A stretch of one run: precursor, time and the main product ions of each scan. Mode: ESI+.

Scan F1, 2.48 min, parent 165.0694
# peak_mz;rel_int
88.9915;5.4
91.0080;7.0
94.0178;9.5
95.9994;14.8
107.0173;14.1
108.0017;5.8
108.0262;21.7
118.0241;7.0
120.0406;6.2
121.0107;5.4
121.0361;98.3
122.0208;16.2
122.0437;100.0
123.0272;7.4
123.0501;8.4
125.0328;5.7
126.0027;6.5
132.0310;14.4
133.0390;7.7
134.0231;7.4
135.0542;8.4
136.0380;14.0
146.0248;11.0
147.0569;15.1
148.0394;7.5
149.0712;6.1
163.0899;25.5
165.0693;21.1

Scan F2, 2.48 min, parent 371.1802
# peak_mz;rel_int
83.9965;7.3
86.0489;15.9
90.0078;6.2
116.9929;6.4
120.0403;5.4
129.0281;6.8
132.0640;14.5
135.0066;15.2
143.0818;7.0
144.9930;35.4
147.0416;10.6
149.0266;5.8
155.0482;11.2
163.0064;100.0
164.0109;10.9
177.0242;45.5
178.0927;6.1
179.0479;5.9
181.0671;6.2
183.0478;6.5
189.0935;6.8
192.0737;5.6
195.0582;11.6
197.1006;26.8
225.0997;7.4
326.1238;5.2
369.1375;9.1
369.1707;9.1

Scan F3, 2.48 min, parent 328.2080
# peak_mz;rel_int
70.0133;27.5
72.0291;11.3
86.0488;9.7
120.0414;9.0
136.0387;14.1
148.0426;7.0
164.0378;9.0
169.1021;10.8
178.0543;8.1
183.0837;17.4
183.1195;11.9
188.0408;7.6
194.0899;15.1
202.0583;10.0
215.1140;22.3
228.0789;9.3
229.1307;100.0
230.1338;12.1
242.0958;41.4
243.1033;30.0
256.0752;7.9
268.0776;10.3
268.1030;8.2
270.0895;10.7
282.0923;8.7
284.1117;11.0
312.1042;12.5
326.1255;42.7

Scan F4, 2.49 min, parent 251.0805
# peak_mz;rel_int
118.0235;13.0
131.0217;15.7
132.0058;12.4
132.0401;13.2
136.0392;13.5
145.0403;22.9
146.0236;48.4
148.0387;13.0
159.0231;23.0
159.0583;23.0
160.0311;48.8
161.0382;100.0
162.0540;17.9
173.0394;76.8
174.0251;14.8
174.0427;14.8
176.0758;12.4
185.0416;39.6
187.0572;68.5
189.0371;16.5
204.0754;16.8
215.0569;68.4
216.0592;12.1
232.0728;13.4
233.0704;17.8
249.1049;14.9
249.1376;27.1
251.0835;15.7

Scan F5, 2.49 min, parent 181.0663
# peak_mz;rel_int
80.0007;5.8
80.9851;5.9
91.0086;6.5
94.0171;5.5
107.0164;11.6
108.0252;8.8
109.0341;9.2
110.0178;25.0
118.0223;11.2
121.0349;23.8
122.0207;9.5
122.0446;16.2
123.0268;9.8
124.0369;9.6
125.0072;6.8
125.0296;7.9
135.0544;100.0
136.0396;14.5
136.0625;18.6
138.0198;6.1
138.0540;7.7
147.0335;16.0
148.0341;9.3
154.9988;9.8
161.0459;7.8
162.0588;24.8
164.0735;5.8
181.0684;9.3

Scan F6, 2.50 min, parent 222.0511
# peak_mz;rel_int
106.0228;4.0
108.0022;4.3
120.0041;6.7
120.0402;6.0
121.0119;4.4
122.0203;16.2
125.0320;2.5
130.0265;2.9
133.0142;63.7
134.0212;21.2
144.0447;10.2
146.0243;11.0
147.0332;5.8
148.0042;7.8
148.0407;100.0
149.0119;2.4
149.0445;10.4
158.0269;18.9
159.0334;4.9
160.0423;3.6
162.0215;3.4
162.0582;2.4
165.0347;2.4
174.0610;2.8
176.0400;71.1
177.0438;6.6
220.0719;3.2
220.1073;3.7

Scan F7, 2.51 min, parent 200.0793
# peak_mz;rel_int
79.0047;12.4
80.0076;1.1
80.9837;1.1
95.9988;3.1
98.9313;2.6
103.0103;17.4
104.0156;1.4
105.0018;3.4
105.0265;100.0
106.0296;7.9
116.9442;2.2
121.0477;1.1
154.0314;1.4
156.0464;1.3
157.0526;1.2
159.0350;1.7
160.0387;1.2
170.0306;1.5
172.0453;1.6
172.0831;1.1
174.0600;1.3
175.0565;1.2
183.0394;1.3
184.0447;2.6
185.0469;1.4
198.0277;1.3
198.0626;1.1
200.0797;12.9

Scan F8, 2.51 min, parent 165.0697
# peak_mz;rel_int
80.0001;6.0
88.9909;9.1
91.0071;7.3
93.0006;6.1
94.0195;14.4
95.9988;14.7
106.0224;6.1
107.0180;17.2
108.0253;25.9
118.0248;6.3
120.0401;11.4
121.0364;97.8
122.0214;13.3
122.0436;100.0
123.0257;6.5
123.0502;6.4
126.0045;10.3
132.0295;18.6
133.0375;13.7
134.0227;10.6
135.0555;9.7
136.0388;13.6
137.0437;6.9
147.0565;10.6
148.0408;12.9
149.0721;7.1
163.0895;26.2
165.0705;19.0

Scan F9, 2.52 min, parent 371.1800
# peak_mz;rel_int
80.9844;3.7
83.9960;5.8
86.0487;15.5
110.0284;3.6
116.9924;10.5
129.0258;4.2
132.0643;15.7
135.0066;8.8
137.0240;4.0
143.0819;8.9
144.9927;58.9
145.9958;4.6
147.0411;8.0
149.0242;10.2
155.0472;9.6
163.0063;41.2
177.0243;100.0
177.0709;3.7
178.0274;9.1
183.0467;6.2
189.0939;6.6
190.0584;5.0
195.0585;5.6
197.1009;14.7
326.1255;3.7
354.1214;5.1
369.1373;10.1
369.1707;8.2

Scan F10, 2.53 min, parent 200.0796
# peak_mz;rel_int
79.0046;10.0
80.9838;1.5
95.9980;2.3
98.9314;2.5
103.0102;16.5
104.0131;2.1
105.0013;3.1
105.0265;100.0
106.0297;7.3
107.0318;1.1
116.9449;1.1
130.0251;1.1
144.0451;1.0
154.0316;1.4
157.0531;1.3
158.0595;1.1
159.0623;1.2
160.0406;1.5
167.0412;1.1
170.0290;1.0
172.0443;2.1
174.0607;1.7
184.0452;1.6
185.0487;1.7
186.0630;1.1
187.0701;3.3
198.0620;1.6
200.0804;11.3

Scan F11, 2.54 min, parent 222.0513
# peak_mz;rel_int
108.0017;6.5
120.0032;6.4
120.0405;8.9
122.0199;14.4
133.0142;55.8
134.0220;19.1
136.0388;6.5
144.0453;17.5
144.9920;8.2
146.0248;15.0
148.0049;8.3
148.0406;100.0
149.0452;11.5
158.0277;19.7
159.0328;9.7
160.0417;10.1
162.0587;8.2
164.0385;6.0
164.0740;12.6
174.0606;15.4
175.0583;7.0
176.0406;64.6
176.0757;11.0
177.0238;6.5
177.0447;6.9
177.0724;6.6
220.0744;8.1
220.1089;12.3

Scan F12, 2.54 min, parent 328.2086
# peak_mz;rel_int
70.0133;47.7
72.0289;6.8
98.0516;10.2
120.0404;12.8
122.0200;7.1
146.0245;14.0
148.0411;6.7
169.1027;10.9
183.1194;31.7
188.0784;7.6
194.0885;8.1
202.0596;9.1
229.1311;100.0
230.1349;11.1
240.0800;8.5
242.0947;13.1
243.1026;9.8
256.0771;7.8
258.0926;7.1
266.0622;6.4
268.0992;6.6
270.0948;7.7
282.0960;6.7
284.0787;6.4
284.1106;10.7
312.1085;12.0
326.0887;10.8
326.1248;41.7

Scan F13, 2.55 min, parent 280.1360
# peak_mz;rel_int
95.9985;2.7
116.9925;8.9
120.0405;4.6
121.0466;3.0
133.9985;2.6
144.9928;41.9
145.9967;3.8
148.0396;2.1
149.0251;6.5
163.0551;2.3
165.0699;2.6
166.0552;1.8
174.0606;2.1
176.0401;2.2
176.0761;1.8
177.0242;58.7
178.0280;6.4
190.0585;2.0
204.0755;1.9
206.0302;10.7
218.0923;2.2
221.0565;100.0
222.0603;13.5
232.0706;2.0
232.1100;1.9
278.1200;4.5
278.1581;2.7
280.1371;3.1

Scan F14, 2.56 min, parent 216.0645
# peak_mz;rel_int
80.9844;78.9
108.0024;55.1
120.0416;39.6
122.0206;70.0
134.0222;81.1
145.0401;40.3
146.0251;49.0
147.0314;67.9
148.0284;56.6
158.0640;40.2
159.0344;44.6
159.0583;59.1
160.0416;53.5
170.0291;50.4
171.0611;56.9
172.0438;86.2
173.0524;51.2
174.0580;64.7
175.0596;47.9
188.0406;50.2
188.0761;41.2
190.0588;45.6
199.0349;47.2
199.0651;46.5
200.0423;82.2
201.0521;63.4
214.0603;71.6
214.0975;100.0

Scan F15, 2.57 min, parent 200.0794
# peak_mz;rel_int
79.0048;18.1
80.9830;4.1
95.0040;3.4
98.9306;8.0
103.0108;24.4
105.0034;4.1
105.0265;100.0
106.0291;6.6
107.0288;5.3
108.0023;4.0
116.9451;4.5
120.0404;4.5
130.0263;3.6
154.0324;3.8
156.0460;6.1
157.0542;5.8
158.0632;4.8
159.0332;4.1
160.0427;9.6
170.0289;3.5
172.0432;6.2
172.0800;3.6
174.0595;5.3
184.0462;6.0
186.0601;6.5
187.0707;27.9
198.0660;9.4
200.0787;25.6

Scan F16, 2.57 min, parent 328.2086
# peak_mz;rel_int
70.0128;47.8
98.0514;17.2
120.0407;36.3
134.0240;14.1
136.0387;19.6
146.0243;32.2
148.0406;14.1
169.1022;14.2
176.0756;13.3
183.1211;15.0
187.0690;13.7
190.0585;14.2
215.1127;17.9
228.0767;15.5
229.1319;100.0
240.0791;13.4
242.0956;14.0
243.1030;28.7
254.0963;14.8
268.0750;14.3
270.0943;14.6
281.1108;22.6
282.0969;18.4
284.1119;21.2
310.0915;18.0
310.1291;14.8
312.1081;25.1
326.1255;83.2

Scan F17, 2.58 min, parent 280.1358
# peak_mz;rel_int
92.0040;8.4
95.9987;5.9
108.0017;22.0
116.9921;8.5
120.0411;18.5
121.0446;6.6
124.0475;31.9
137.0326;8.3
144.9928;50.7
148.0414;5.8
149.0264;8.8
155.9775;13.8
162.0588;4.7
165.0706;7.2
176.0403;5.3
177.0244;63.9
178.0288;7.6
190.0562;6.1
204.0175;17.1
204.0761;6.0
205.0781;5.9
206.0314;11.7
213.0867;6.1
221.0564;100.0
222.0598;12.9
232.0751;6.8
278.1205;9.7
278.1547;6.5

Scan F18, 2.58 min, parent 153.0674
# peak_mz;rel_int
72.8861;4.0
79.0049;3.9
80.0001;12.5
80.9847;3.9
83.0127;14.6
91.0079;9.3
94.0201;4.9
95.0145;19.4
97.0324;4.0
108.0212;5.5
108.0381;7.5
109.0091;10.2
109.0340;50.6
110.0166;11.7
110.0415;9.0
111.0176;4.4
112.0161;3.8
121.0363;6.0
123.0168;7.1
124.0392;4.1
126.0147;9.0
134.0220;18.2
135.0549;7.5
136.0336;5.4
137.0340;74.8
138.0421;100.0
139.0442;7.6
153.0686;10.3

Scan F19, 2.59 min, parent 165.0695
# peak_mz;rel_int
80.0004;13.2
88.9920;9.4
94.0187;11.7
103.0109;7.6
106.0206;7.9
107.0290;35.8
108.0263;21.8
119.0191;10.9
120.0397;13.0
121.0364;53.2
122.0211;6.7
122.0438;52.7
123.0278;7.8
123.0522;35.7
124.0355;7.5
131.0224;6.8
132.0308;19.0
133.0389;100.0
134.0455;46.0
135.0544;17.0
136.0407;10.2
136.0615;9.9
139.0515;8.5
147.0567;22.4
148.0406;13.5
149.0727;51.3
163.0905;13.0
165.0709;15.2

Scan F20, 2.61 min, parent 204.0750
# peak_mz;rel_int
80.9842;51.1
120.0404;25.3
122.0202;39.9
131.0346;13.1
132.0423;19.6
133.0154;16.7
134.0227;15.3
134.0576;14.2
136.0381;27.9
144.0449;25.1
146.0264;20.7
147.0320;24.3
148.0405;21.7
159.0338;16.8
160.0428;59.0
161.0501;26.6
162.0580;28.3
163.0655;20.5
174.0607;32.1
176.0408;17.2
176.0768;29.3
186.0616;18.8
187.0691;45.7
188.0740;16.0
189.0499;18.2
202.0598;40.7
202.0962;62.7
204.0754;100.0

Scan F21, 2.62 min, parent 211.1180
# peak_mz;rel_int
70.0133;24.5
86.0493;18.1
98.0149;15.0
111.9949;4.7
114.0496;11.3
120.0400;8.1
121.0434;14.1
123.9991;4.7
135.0546;6.8
136.0388;4.8
136.0751;10.5
137.0713;5.2
138.0908;27.2
149.0712;10.8
150.0190;9.2
150.0555;4.9
153.0312;12.2
154.0397;100.0
155.0441;9.3
155.1207;11.7
159.0588;5.0
161.0744;14.8
164.0384;5.0
166.0916;5.2
181.1035;8.5
183.1184;17.5
185.0420;7.2
211.1187;37.9

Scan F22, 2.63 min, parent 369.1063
# peak_mz;rel_int
88.9918;1.2
116.9925;8.5
133.9994;1.0
144.9927;52.2
145.9965;5.5
149.0249;8.8
163.0081;1.3
177.0240;100.0
178.0274;10.8
179.0299;1.2
187.0691;1.4
367.1570;1.1

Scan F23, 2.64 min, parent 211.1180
# peak_mz;rel_int
70.0133;31.9
86.0490;21.7
98.0149;30.9
114.0492;14.8
120.0404;13.9
121.0429;13.8
122.0205;6.1
123.9998;11.7
135.0519;7.0
136.0661;6.3
137.0357;5.7
138.0907;37.9
140.0002;6.4
149.0721;11.5
150.0209;15.6
153.0319;11.9
154.0397;100.0
155.0439;10.3
155.1196;11.6
161.0751;10.1
164.0369;8.8
166.0909;7.1
167.0398;6.9
183.1203;16.9
185.0418;10.9
193.1053;6.5
209.1044;6.0
211.1188;31.9

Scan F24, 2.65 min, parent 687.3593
# peak_mz;rel_int
86.0486;5.6
110.0281;5.3
115.0447;6.9
154.0887;4.0
163.0055;10.0
177.0230;13.9
184.0780;12.6
195.0596;12.2
221.0779;17.3
249.0762;100.0
250.0804;16.5
297.1754;5.9
318.1147;4.2
326.1665;14.2
334.1756;14.0
348.1341;3.9
362.1705;78.9
363.1749;16.1
364.1725;4.2
545.2825;19.6
546.2840;7.7
573.2772;42.2
574.2805;16.4
684.2631;9.2
685.2575;7.4
685.3226;9.4
685.3644;8.4
687.3560;20.2

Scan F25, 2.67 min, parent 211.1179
# peak_mz;rel_int
70.0128;56.2
71.9927;9.2
98.0146;13.1
114.0503;37.3
121.0361;17.5
122.0434;10.0
123.9993;11.4
127.0489;9.1
135.0539;26.7
136.0620;75.0
137.0699;88.8
138.0907;50.3
145.0403;15.5
149.0720;35.1
150.0791;11.9
153.0316;12.6
154.0396;64.7
155.1200;9.6
159.0578;20.8
160.0663;34.4
161.0727;13.4
163.0915;9.7
166.0906;17.6
175.0928;34.6
183.1198;26.8
193.1061;36.6
194.0902;8.6
211.1179;100.0

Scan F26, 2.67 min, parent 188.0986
# peak_mz;rel_int
79.0043;17.0
83.0370;21.0
94.0194;19.6
95.0043;25.8
100.0671;12.0
107.0297;46.3
115.0122;14.0
118.0244;32.8
122.0203;72.8
125.0071;11.4
125.0570;11.9
130.0274;21.0
131.0329;11.7
133.0143;12.9
144.0450;100.0
145.0489;22.4
146.0239;23.2
147.0321;42.7
148.0392;18.6
158.0626;11.7
159.0597;16.2
160.0428;26.1
161.0504;18.2
162.0577;25.8
172.0458;16.4
172.0725;11.2
173.0527;14.1
186.0632;15.2

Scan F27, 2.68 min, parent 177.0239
# peak_mz;rel_int
80.9845;32.3
88.9917;58.4
105.0264;21.9
110.0176;62.8
116.9933;44.0
117.0160;22.3
118.0228;26.9
120.0399;46.0
122.0183;21.7
132.0408;40.3
133.0161;44.5
133.0393;23.2
134.0222;55.4
135.0302;21.7
145.0406;60.4
146.0252;26.5
146.0463;28.8
147.0318;39.1
148.0410;100.0
149.0256;24.0
149.0716;32.2
159.0587;52.6
160.0413;41.5
160.0659;71.2
161.0497;33.9
162.0570;21.4
175.0927;54.5
177.0256;75.6

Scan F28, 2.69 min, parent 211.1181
# peak_mz;rel_int
70.0131;82.9
71.9924;12.8
86.0488;5.6
98.0149;6.7
110.0171;5.6
111.9979;6.9
114.0499;60.7
121.0360;7.1
124.0367;6.2
127.0477;5.0
135.0539;6.9
136.0612;12.7
137.0696;13.9
138.0912;59.8
139.9989;5.4
149.0722;5.7
153.0315;13.4
154.0395;67.2
155.0421;6.3
155.1193;8.6
160.0650;8.4
166.0918;15.1
167.0377;6.8
175.0927;6.5
183.1194;27.7
193.1066;7.8
194.0905;9.4
211.1181;100.0

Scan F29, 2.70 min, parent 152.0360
# peak_mz;rel_int
77.9850;2.7
79.0050;24.6
80.0010;4.2
88.9916;4.4
91.0078;6.1
93.9831;3.8
95.0123;2.9
95.9990;32.7
97.0013;2.8
104.0068;5.4
104.9979;6.7
105.0128;10.5
106.0220;53.9
107.0270;4.7
108.0024;5.7
109.0094;8.2
111.9976;8.4
116.0079;8.5
117.0164;28.9
118.0205;3.4
122.0203;10.7
123.0259;6.4
124.0241;3.3
132.0066;4.7
133.0143;86.3
134.0222;100.0
135.0248;8.3
152.0365;12.6

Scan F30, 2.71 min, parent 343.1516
# peak_mz;rel_int
95.9990;69.1
114.0131;8.7
120.0403;72.5
121.0419;12.7
122.0195;12.5
128.0108;9.8
144.9931;17.2
146.0246;100.0
147.0291;14.0
148.0409;11.3
160.0440;9.6
166.0553;20.4
176.0411;9.6
177.0241;42.4
184.1016;10.1
186.0596;9.5
192.0384;9.7
194.0891;19.5
204.0749;9.5
248.1073;17.1
270.0921;9.8
282.0953;11.8
284.1047;9.7
296.1117;10.7
324.1107;11.6
326.1243;14.1
341.1380;50.4
343.1527;87.8

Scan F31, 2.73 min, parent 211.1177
# peak_mz;rel_int
70.0132;57.0
71.9925;14.5
86.0487;7.2
98.0149;55.1
110.0177;6.8
111.9957;6.1
114.0498;45.7
121.0371;4.9
122.0432;4.3
125.0312;4.1
127.0472;8.9
136.0614;8.7
137.0702;6.4
138.0907;71.4
139.0931;4.5
152.0345;5.3
153.0304;10.1
154.0395;44.6
155.1199;11.2
164.0366;4.2
166.0900;7.0
167.0383;12.2
167.1215;5.2
183.1192;31.8
185.0404;3.8
194.0885;9.9
209.1024;8.9
211.1178;100.0

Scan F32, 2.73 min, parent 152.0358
# peak_mz;rel_int
77.9823;3.2
79.0044;21.2
80.9836;6.0
88.9910;3.7
93.0101;2.6
95.0141;4.2
95.9988;28.7
104.0052;7.4
104.9990;8.2
106.0001;2.9
106.0212;46.0
109.0094;9.5
111.9979;8.1
116.0086;8.2
117.0162;21.1
118.0185;3.7
122.0210;9.6
123.0226;3.8
124.0245;3.0
126.0150;2.6
132.0074;3.5
133.0145;64.2
134.0219;100.0
135.0271;7.9
135.0537;3.4
137.0461;3.7
150.0572;3.8
152.0369;10.7

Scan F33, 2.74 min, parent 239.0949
# peak_mz;rel_int
98.9304;2.6
103.0109;2.7
111.0025;2.3
117.0282;6.8
120.0401;10.8
126.0150;4.1
133.0371;2.6
135.0500;2.2
143.0358;5.6
144.0448;100.0
145.0478;10.3
147.0540;2.6
149.0724;3.3
151.0866;2.3
155.0263;2.9
160.0425;2.4
161.0732;2.0
163.0903;3.5
173.0750;2.0
177.1087;2.6
191.0875;2.8
192.0733;2.0
193.1036;2.5
194.0864;2.7
198.0585;1.9
205.1075;2.7
227.0684;2.5
237.1023;2.4

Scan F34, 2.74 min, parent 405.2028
# peak_mz;rel_int
80.9851;9.2
84.0321;11.3
86.0487;57.0
95.9989;10.8
120.0403;29.5
136.0385;100.0
137.0420;12.3
152.0716;7.5
154.0881;11.0
162.0581;8.4
176.0410;13.6
188.0415;8.3
190.0596;9.8
193.0220;19.4
194.0533;11.0
195.0594;33.8
196.0632;8.3
197.1008;10.8
202.0609;18.0
204.0739;18.2
211.1181;43.7
230.0966;8.7
247.0859;65.5
248.0857;10.4
388.1333;8.2
388.1582;8.9
402.1733;10.1
403.1834;36.2

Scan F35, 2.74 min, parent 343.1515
# peak_mz;rel_int
70.0133;26.9
80.9848;8.2
86.0489;14.5
95.9988;14.6
114.0133;12.4
120.0403;16.1
146.0240;14.1
148.0417;6.8
150.0542;7.5
161.0741;7.6
176.0410;8.8
177.0231;11.5
183.1199;14.0
184.1044;7.0
186.0647;6.9
194.0891;11.6
204.0749;10.0
207.0854;7.6
229.1309;100.0
230.1332;15.0
282.0909;7.7
295.1275;7.7
296.1121;9.6
299.1245;6.5
324.1105;8.4
326.1234;11.7
341.1374;40.7
343.1528;39.2

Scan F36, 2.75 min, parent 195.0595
# peak_mz;rel_int
68.9926;1.9
83.0116;5.8
91.0079;1.2
107.0289;4.1
108.9965;4.1
110.0289;21.6
111.0134;1.6
121.0364;1.8
122.0205;1.8
122.0430;2.0
123.0028;13.6
123.0516;2.2
124.0009;2.0
133.0377;1.2
134.0230;1.1
138.0293;100.0
139.0318;6.3
148.0404;1.3
149.0723;10.7
150.0758;1.1
193.0212;2.1
195.0597;28.0

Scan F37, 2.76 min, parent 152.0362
# peak_mz;rel_int
79.0048;15.7
80.0011;6.3
80.9838;7.8
82.9647;13.6
91.0068;9.2
93.9819;5.0
95.0024;3.6
95.9998;18.7
104.0045;7.0
104.9901;4.8
105.0102;4.7
106.0212;30.7
107.0253;6.4
108.0347;6.0
109.0102;9.9
109.0344;3.8
110.0166;22.0
111.0016;4.7
116.0079;8.8
117.0161;23.5
122.0198;9.1
123.0278;6.8
126.0181;6.8
133.0145;58.4
134.0221;100.0
135.0258;11.5
150.0566;7.8
152.0359;16.0

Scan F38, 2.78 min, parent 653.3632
# peak_mz;rel_int
70.0117;9.6
86.0484;19.8
110.0286;15.4
155.0470;11.5
163.0066;24.4
172.0768;43.2
173.0609;48.3
183.1182;9.6
213.0993;13.4
226.0963;10.2
270.0905;13.0
297.1375;11.3
316.1116;9.4
323.1577;34.3
324.1577;9.5
341.1684;98.2
342.1726;12.5
351.1542;20.9
369.1650;100.0
370.1689;14.7
373.1593;31.8
454.2567;24.7
482.2569;24.0
650.2573;24.4
650.2875;25.0
650.3522;16.5
651.2520;30.6
651.2959;27.2

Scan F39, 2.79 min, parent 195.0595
# peak_mz;rel_int
83.0118;5.7
95.0033;5.6
107.0301;1.9
108.9972;3.3
110.0290;24.3
111.0135;1.3
111.0311;1.2
123.0032;13.5
136.0754;2.2
138.0294;100.0
139.0330;5.7
149.0262;1.3
149.0733;3.5
195.0602;29.6

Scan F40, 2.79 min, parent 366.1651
# peak_mz;rel_int
80.9857;1.8
98.0516;3.3
120.0406;1.4
136.0247;100.0
137.0268;6.7
148.0265;51.5
149.0288;5.1
150.0538;1.4
160.0427;1.3
163.0069;4.6
164.0393;1.6
174.0608;2.2
177.0242;1.3
187.0698;1.3
188.0406;2.2
190.0604;1.8
191.0411;1.9
195.0617;1.4
204.0981;54.6
205.1009;7.1
221.1049;1.5
308.1155;1.3
309.1245;1.4
322.1256;1.5
350.1293;1.4
364.1101;3.6
364.1710;4.8
366.1614;9.7

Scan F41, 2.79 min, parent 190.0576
# peak_mz;rel_int
91.0085;12.3
95.0035;18.6
107.0283;8.4
108.0016;73.5
109.0084;11.8
115.0124;11.5
118.0258;18.4
122.0212;11.9
130.0269;8.6
133.0144;21.3
134.0222;9.0
135.0439;12.2
144.0451;25.5
145.0441;8.2
146.0248;41.0
147.0322;100.0
148.0401;36.1
150.0199;8.0
159.0354;11.0
160.0429;14.8
161.0497;11.8
162.0219;10.5
162.0594;19.2
172.0443;14.9
177.0272;8.5
188.0412;20.5
188.0785;27.6
190.0578;93.7

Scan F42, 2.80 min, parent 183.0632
# peak_mz;rel_int
79.0054;1.5
79.9985;1.6
91.0080;2.0
107.0159;2.3
108.0015;1.7
108.0384;1.8
109.0332;1.9
110.0178;2.4
115.0129;23.6
116.0178;2.1
120.0273;1.6
121.0364;8.7
122.0440;3.1
128.0237;2.0
129.0327;1.5
133.0381;4.7
135.0541;6.8
136.0370;2.5
136.0631;1.7
137.0709;3.5
141.0204;2.3
142.0290;8.2
147.0564;3.3
148.0652;3.4
163.0907;10.4
167.0304;3.3
168.0371;10.7
183.0622;100.0

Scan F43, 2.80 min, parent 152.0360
# peak_mz;rel_int
79.0052;21.8
80.0007;11.7
80.9837;11.6
82.9652;6.6
93.0107;10.5
94.0181;6.8
95.0166;7.8
95.9987;28.7
104.0072;7.4
105.0013;12.5
106.0223;54.0
107.0277;7.8
108.0030;10.7
109.0118;8.3
109.0339;11.5
110.0161;10.3
116.0109;7.8
117.0171;21.2
122.0210;8.5
124.0337;9.8
133.0145;73.1
134.0222;100.0
135.0067;8.3
135.0523;8.6
137.0362;7.3
150.0214;7.1
150.0546;13.5
152.0350;21.1

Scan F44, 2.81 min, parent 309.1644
# peak_mz;rel_int
80.9844;80.2
95.9986;52.7
110.0170;42.1
124.0366;54.0
134.0220;45.9
136.0394;50.5
137.0261;45.6
144.0454;47.3
148.0401;54.4
149.0720;44.9
150.0558;90.5
154.0884;44.9
160.0418;51.7
161.0267;43.7
162.0211;42.5
162.0599;71.1
172.0448;47.7
174.0599;49.0
175.0574;44.2
176.0408;87.3
187.0681;55.5
188.0435;64.1
190.0578;43.2
202.0581;49.5
204.0759;45.5
261.1393;62.3
307.1544;100.0
309.1606;86.7

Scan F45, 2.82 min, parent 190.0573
# peak_mz;rel_int
80.0013;3.9
91.0076;2.7
95.0033;26.7
95.9998;7.3
108.0015;37.2
109.0094;18.5
115.0124;5.1
117.0167;3.7
118.0245;8.0
122.0190;2.6
126.0156;2.9
126.9872;3.9
130.0259;3.2
133.0145;20.2
134.0207;4.6
144.0446;8.5
145.0403;3.2
146.0249;44.7
147.0323;28.1
148.0401;22.7
159.0344;3.5
160.0421;6.0
161.0473;2.8
162.0578;8.8
172.0427;3.6
188.0416;9.3
188.0787;7.2
190.0577;100.0

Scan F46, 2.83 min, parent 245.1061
# peak_mz;rel_int
70.0133;12.9
108.0017;10.5
118.0234;12.5
120.0405;47.3
130.0273;13.9
132.0421;22.8
134.0223;12.1
136.0394;11.6
142.0284;16.0
144.0450;16.7
146.0239;49.6
153.0325;11.1
154.0399;100.0
159.0585;60.7
160.0421;20.8
170.0283;19.7
172.0804;14.2
174.0591;10.8
187.0592;11.0
188.0410;34.1
200.0807;15.4
201.0777;10.8
202.0608;11.9
228.0773;14.0
229.0494;43.7
230.0562;12.8
243.0919;13.6
245.1075;16.6

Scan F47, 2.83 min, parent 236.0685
# peak_mz;rel_int
108.0025;6.0
109.0093;3.7
111.9975;3.8
120.0038;29.5
121.0108;7.5
122.0200;15.3
133.0136;19.6
134.0217;9.0
144.0451;9.0
146.0245;15.5
147.0323;40.9
148.0040;100.0
148.0404;31.5
149.0116;28.9
149.0448;4.2
150.0181;3.9
154.0313;7.5
160.0397;9.6
161.0459;3.7
162.0586;63.9
163.0614;6.1
172.0443;25.0
173.0485;5.2
174.0603;4.4
176.0391;4.2
190.0576;90.4
191.0612;11.2
234.0882;3.6

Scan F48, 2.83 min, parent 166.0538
# peak_mz;rel_int
79.0047;8.0
80.0004;11.0
91.0064;12.5
93.0128;8.8
103.0097;8.4
106.0216;7.8
107.0296;21.2
109.0339;9.4
110.0177;36.2
111.0146;8.3
118.0238;9.7
120.0400;38.1
121.0384;10.4
122.0202;14.5
130.0266;9.6
131.0349;9.0
133.0144;76.8
134.0209;15.9
136.0391;20.1
137.0345;57.0
146.0236;20.5
147.0325;31.2
148.0408;100.0
149.0457;13.4
152.0603;19.9
164.0378;11.0
164.1105;16.5
166.0545;22.4

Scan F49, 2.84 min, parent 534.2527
# peak_mz;rel_int
80.9852;7.9
83.9948;8.2
86.0488;13.1
110.0295;9.7
129.0279;14.6
136.0383;100.0
137.0413;10.9
154.0893;7.5
163.0067;15.8
177.0249;9.4
181.0665;7.3
190.0589;12.9
195.0554;14.5
197.1018;8.6
212.0778;13.4
214.0832;8.2
220.1195;32.4
236.0702;8.3
240.0750;23.3
274.0894;20.9
289.0999;14.1
295.1481;15.8
333.2146;26.7
361.2091;8.6
531.2205;17.2
531.2557;15.1
532.2153;52.6
532.3181;15.8

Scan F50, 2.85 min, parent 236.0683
# peak_mz;rel_int
108.0015;7.8
120.0037;29.0
121.0111;8.0
122.0201;14.7
133.0148;17.3
134.0216;9.1
144.0452;13.7
146.0238;18.8
147.0325;36.2
148.0040;100.0
148.0399;29.6
149.0113;28.5
150.0176;5.1
150.0554;5.0
154.0308;6.7
160.0401;9.5
161.0386;5.3
161.0737;5.0
162.0225;6.3
162.0583;54.4
163.0627;5.8
172.0440;21.7
174.0600;6.2
176.0416;6.3
190.0574;72.3
191.0612;9.1
191.0875;5.3
234.0893;4.7

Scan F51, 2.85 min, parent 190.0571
# peak_mz;rel_int
91.0067;14.8
95.0035;36.1
108.0013;51.2
109.0102;14.4
115.0129;11.4
117.0260;8.7
118.0241;10.5
124.0013;7.8
131.0326;9.0
133.0151;24.1
133.0365;6.9
134.0209;9.9
135.0420;15.6
136.0383;14.4
144.0449;18.6
145.0424;7.0
146.0245;44.5
147.0319;43.4
147.0567;7.6
148.0397;30.5
160.0424;13.1
161.0505;10.4
162.0583;21.4
164.0377;34.2
172.0443;10.9
188.0409;13.2
188.0772;20.6
190.0570;100.0

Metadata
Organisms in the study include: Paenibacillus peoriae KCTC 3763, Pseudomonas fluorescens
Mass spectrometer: impact HD
Preparation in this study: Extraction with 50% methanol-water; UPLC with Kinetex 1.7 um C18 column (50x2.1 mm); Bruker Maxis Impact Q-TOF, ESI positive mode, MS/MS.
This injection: material: ground coffee culture extract; extract: 50% methanol in water; time: day 4
Project: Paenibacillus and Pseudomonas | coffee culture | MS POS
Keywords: Coffee, Microbial culture
MassIVE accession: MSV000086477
